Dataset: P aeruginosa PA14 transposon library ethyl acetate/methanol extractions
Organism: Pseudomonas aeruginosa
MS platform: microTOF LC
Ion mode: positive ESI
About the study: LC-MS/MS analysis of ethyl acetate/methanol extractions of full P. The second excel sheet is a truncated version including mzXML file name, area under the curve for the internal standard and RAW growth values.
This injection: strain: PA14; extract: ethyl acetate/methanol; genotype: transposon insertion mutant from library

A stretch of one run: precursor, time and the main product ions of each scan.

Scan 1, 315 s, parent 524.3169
mass/charge = 153.128 154.138 169.050 171.137 187.059 211.133 227.093 357.188 358.197 381.259
abundance = 23 10 11 12 9 66 9 50 10 100

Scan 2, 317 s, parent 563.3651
mass/charge = 89.066 166.090 260.166 358.357 497.327 554.388 560.830 561.147 561.400 563.363
abundance = 9 9 9 8 8 9 10 9 29 100

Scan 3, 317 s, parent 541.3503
mass/charge = 135.092 144.080 286.176 315.189 339.110 357.192 395.295 528.961 539.311 541.348
abundance = 5 7 4 5 5 4 4 4 4 100

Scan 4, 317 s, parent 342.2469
mass/charge = 159.070 162.054 172.083 176.072 183.065 200.112 226.133 244.136 324.229 342.249
abundance = 30 8 32 15 15 16 8 8 11 100

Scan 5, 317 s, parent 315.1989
mass/charge = 174.062 175.065 176.069 184.074 188.078 198.099 202.078 245.112 296.328 312.229
abundance = 17 100 32 15 17 19 19 19 16 17

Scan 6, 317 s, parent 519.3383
mass/charge = 107.089 146.095 153.125 154.155 177.111 179.017 243.189 481.275 517.372 519.337
abundance = 6 9 18 5 13 5 7 6 20 100

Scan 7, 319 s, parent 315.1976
mass/charge = 147.069 159.060 170.096 175.063 186.059 188.073 226.085 296.197 296.331 312.222
abundance = 52 24 67 100 61 28 22 29 47 42

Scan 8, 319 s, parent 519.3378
mass/charge = 121.108 149.131 153.127 166.090 185.150 335.947 425.718 448.155 517.368 519.332
abundance = 3 6 3 4 4 4 4 4 12 100

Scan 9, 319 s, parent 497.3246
mass/charge = 89.060 102.070 153.127 166.090 181.155 188.101 288.191 301.157 491.275 497.319
abundance = 10 8 7 9 7 11 6 7 6 100

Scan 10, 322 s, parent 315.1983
mass/charge = 120.044 130.072 159.069 174.050 175.064 186.057 187.053 200.107 228.102 313.208
abundance = 22 28 19 37 100 39 46 27 23 25

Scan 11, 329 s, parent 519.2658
mass/charge = 153.129 167.146 171.140 185.160 251.049 298.309 307.108 363.173 504.244 519.260
abundance = 26 16 15 17 25 12 33 47 13 100

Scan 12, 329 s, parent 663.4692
mass/charge = 124.086 314.204 327.114 363.186 439.198 440.209 495.263 496.274 551.316 663.464
abundance = 9 7 7 8 8 6 8 6 12 100
